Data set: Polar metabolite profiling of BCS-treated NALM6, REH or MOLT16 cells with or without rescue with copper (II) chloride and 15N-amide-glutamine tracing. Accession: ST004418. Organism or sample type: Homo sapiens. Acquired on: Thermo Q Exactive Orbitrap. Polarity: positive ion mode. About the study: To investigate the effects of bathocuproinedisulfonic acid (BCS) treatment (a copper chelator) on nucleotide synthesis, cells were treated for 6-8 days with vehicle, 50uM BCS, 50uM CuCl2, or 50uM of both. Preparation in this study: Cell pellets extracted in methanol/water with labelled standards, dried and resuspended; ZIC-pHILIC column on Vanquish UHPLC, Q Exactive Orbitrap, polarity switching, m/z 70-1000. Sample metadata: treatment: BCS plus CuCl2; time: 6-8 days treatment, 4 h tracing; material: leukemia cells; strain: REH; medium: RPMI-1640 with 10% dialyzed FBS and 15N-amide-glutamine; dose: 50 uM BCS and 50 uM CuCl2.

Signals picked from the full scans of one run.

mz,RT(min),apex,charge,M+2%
124.092,3.56,2.5e5,-,-
144.066,3.56,2.3e5,-,-
124.083,3.56,2.2e5,-,-
82.053,3.56,1.6e5,-,-
599.057,3.56,1.4e5,-,-
906.893,3.56,1.3e5,-,-
572.009,3.56,9.5e4,-,-
245.194,3.56,9.0e4,-,-
880.870,3.59,5.4e5,1,-
468.903,3.59,3.7e5,-,-
548.011,3.59,2.5e5,-,-
115.039,3.59,1.3e5,-,-
113.074,3.59,1.3e5,-,-
336.325,3.59,9.2e4,-,-
502.244,3.59,8.8e4,-,-
279.058,3.61,6.3e5,-,-
202.071,3.61,2.6e5,-,-
445.951,3.61,2.4e5,-,-
523.956,3.61,2.0e5,-,-
164.144,3.61,1.1e5,-,-
243.097,3.64,8.4e5,-,-
73.076,3.64,6.3e5,-,-
174.076,3.64,4.6e5,-,-
102.066,3.64,3.7e5,-,-
193.109,3.64,3.5e5,-,-
199.984,3.64,3.0e5,-,-
260.112,3.64,2.1e5,-,-
262.091,3.64,2.1e5,-,-
685.016,3.64,1.4e5,-,-
168.066,3.66,9.4e5,-,-
359.107,3.66,5.3e5,-,-
199.027,3.66,1.9e5,-,-
164.056,3.66,1.6e5,-,-
297.134,3.66,1.1e5,-,-
846.899,3.69,6.2e5,1,25
186.076,3.69,5.0e5,-,-
251.185,3.69,1.3e5,-,-
88.022,3.69,1.2e5,-,-
72.044,3.69,1.1e5,-,-
162.076,3.73,4.1e5,-,-
153.066,3.73,2.5e5,-,-
396.960,3.73,1.3e5,-,-
369.002,3.76,2.1e5,-,-
150.066,3.76,1.7e5,-,-
160.061,3.76,1.0e5,-,-
446.002,3.78,2.8e5,-,-
480.948,3.78,1.4e5,-,-
487.005,3.78,1.3e5,-,-
433.330,3.81,1.2e5,-,-
399.102,3.83,1.5e5,-,-
270.315,3.83,1.2e5,-,-
216.087,3.83,1.1e5,-,-
157.170,3.83,1.0e5,-,-
172.142,3.83,8.2e4,-,-
335.105,3.85,6.4e5,-,-
230.066,3.85,3.2e5,-,-
196.061,3.85,2.4e5,-,-
257.089,3.85,2.0e5,-,-
412.935,3.85,1.8e5,-,-
284.294,3.85,1.3e5,-,-
189.114,3.85,1.2e5,-,-
229.082,3.85,1.1e5,-,-
450.973,3.85,1.0e5,-,-
120.056,3.85,1.0e5,-,-
254.095,3.85,9.9e4,-,-
232.081,3.88,8.4e5,-,-
342.026,3.88,7.2e5,1,-
359.053,3.88,5.4e5,-,-
324.016,3.88,4.9e5,-,-
445.945,3.88,4.3e5,-,-
181.090,3.88,3.6e5,-,-
252.107,3.88,2.1e5,-,-
255.097,3.88,1.8e5,-,-
446.228,3.88,1.2e5,-,-
352.320,3.88,1.2e5,-,-
330.020,3.88,9.4e4,-,-
257.065,3.93,2.5e5,-,-
150.113,3.93,2.1e5,-,-
150.027,3.93,1.0e5,-,-
246.060,3.95,1.5e5,-,-
336.108,3.95,1.4e5,-,-
86.079,3.95,1.3e5,-,-
428.950,3.95,1.3e5,-,-
257.058,3.95,1.2e5,-,-
258.107,3.95,1.2e5,-,-
245.194,3.95,1.1e5,-,-
178.159,3.95,8.4e4,-,-
123.079,3.98,7.2e5,-,-
151.087,3.98,3.6e5,-,-
216.106,3.98,3.2e5,-,-
184.072,3.98,2.4e5,-,-
124.083,3.98,2.2e5,-,-
411.943,3.98,2.1e5,-,-
306.005,3.98,1.3e5,-,-
111.493,3.98,1.3e5,-,-
233.085,3.98,9.4e4,-,-
125.084,4.00,4.1e5,-,-
155.045,4.00,3.4e5,-,-
341.097,4.00,1.7e5,-,-
173.056,4.00,1.6e5,-,-
99.092,4.00,1.4e5,-,-
111.067,4.00,1.3e5,-,-
247.129,4.00,1.2e5,-,-
100.039,4.00,1.1e5,-,-
140.118,4.00,9.7e4,-,-
215.067,4.02,2.0e5,-,-
270.096,4.02,1.1e5,-,-
198.088,4.02,8.9e4,-,-
841.943,4.05,9.1e5,1,-
446.019,4.05,1.7e5,-,-
449.968,4.07,4.1e5,-,-
445.935,4.07,2.2e5,-,-
196.080,4.07,1.3e5,-,-
163.112,4.07,1.2e5,-,-
869.938,4.07,1.1e5,-,-
358.367,4.07,8.5e4,-,-
309.226,4.07,8.3e4,-,-
257.090,4.10,2.1e5,-,-
303.070,4.10,1.2e5,-,-
247.088,4.10,8.2e4,-,-
258.073,4.12,2.7e5,-,-
772.615,4.12,8.2e4,-,-
338.341,4.12,8.0e4,-,-
130.050,4.14,5.4e5,-,-
164.056,4.14,9.1e4,-,-
287.015,4.17,4.5e5,-,-
297.064,4.17,2.2e5,-,-
285.053,4.17,1.3e5,-,-
137.059,4.19,3.6e5,-,-
157.097,4.19,3.4e5,-,-
90.108,4.19,1.1e5,-,-
199.145,4.19,1.1e5,-,-
769.587,4.19,8.2e4,-,-
268.092,4.22,1.8e5,-,-
232.119,4.22,1.3e5,-,-
721.503,4.22,1.2e5,-,-
189.114,4.22,8.7e4,-,-
236.114,4.24,1.1e5,-,-
169.061,4.24,1.1e5,-,-
144.113,4.24,1.0e5,-,-
100.051,4.24,8.4e4,-,-
843.941,4.27,2.3e5,-,-
139.059,4.27,1.9e5,-,-
199.072,4.27,1.6e5,-,-
414.042,4.27,1.1e5,-,-
178.159,4.27,1.0e5,-,-
300.200,4.27,9.9e4,-,-
227.049,4.29,5.9e5,-,-
209.056,4.29,3.9e5,-,-
491.983,4.29,3.0e5,-,-
217.082,4.31,2.7e5,-,-
257.058,4.31,9.5e4,-,-
309.226,4.31,8.3e4,-,-
481.048,4.34,6.9e5,1,-
442.037,4.34,2.3e5,-,-
286.091,4.34,1.9e5,-,-
90.108,4.34,1.7e5,-,-
290.240,4.34,1.3e5,-,-
201.051,4.34,1.2e5,-,-
203.056,4.34,1.1e5,-,-
445.727,4.34,8.8e4,-,-
814.971,4.34,8.7e4,-,-
124.092,4.36,2.1e5,-,-
355.004,4.36,1.3e5,-,-
327.117,4.36,1.1e5,-,-
241.064,4.39,7.8e5,-,-
156.077,4.39,7.8e5,-,-
193.109,4.39,7.7e5,-,-
152.082,4.39,7.4e5,-,-
126.066,4.39,6.9e5,-,-
170.093,4.39,6.8e5,-,-
791.963,4.39,6.1e5,1,-
165.077,4.39,5.8e5,-,-
294.054,4.39,5.5e5,-,-
175.098,4.39,5.2e5,-,-
452.021,4.39,5.1e5,-,-
123.067,4.39,4.9e5,-,-
206.104,4.39,4.6e5,-,-
164.082,4.39,4.5e5,-,-
191.093,4.39,4.3e5,-,-
205.109,4.39,4.3e5,-,-
195.088,4.39,4.2e5,-,-
209.104,4.39,4.1e5,-,-
194.104,4.39,4.0e5,-,-
257.039,4.39,3.9e5,-,-
182.093,4.39,3.9e5,-,-
168.113,4.39,3.8e5,-,-
176.093,4.39,3.7e5,-,-
207.124,4.39,3.4e5,-,-
148.087,4.39,3.3e5,-,-
188.093,4.39,3.3e5,-,-
168.077,4.39,3.2e5,-,-
218.104,4.39,3.2e5,-,-
177.114,4.39,3.1e5,-,-
295.048,4.39,3.0e5,-,-
211.119,4.39,2.7e5,-,-
207.088,4.39,2.7e5,-,-
668.971,4.39,2.6e5,-,-
245.113,4.39,2.5e5,-,-
204.124,4.39,2.4e5,-,-
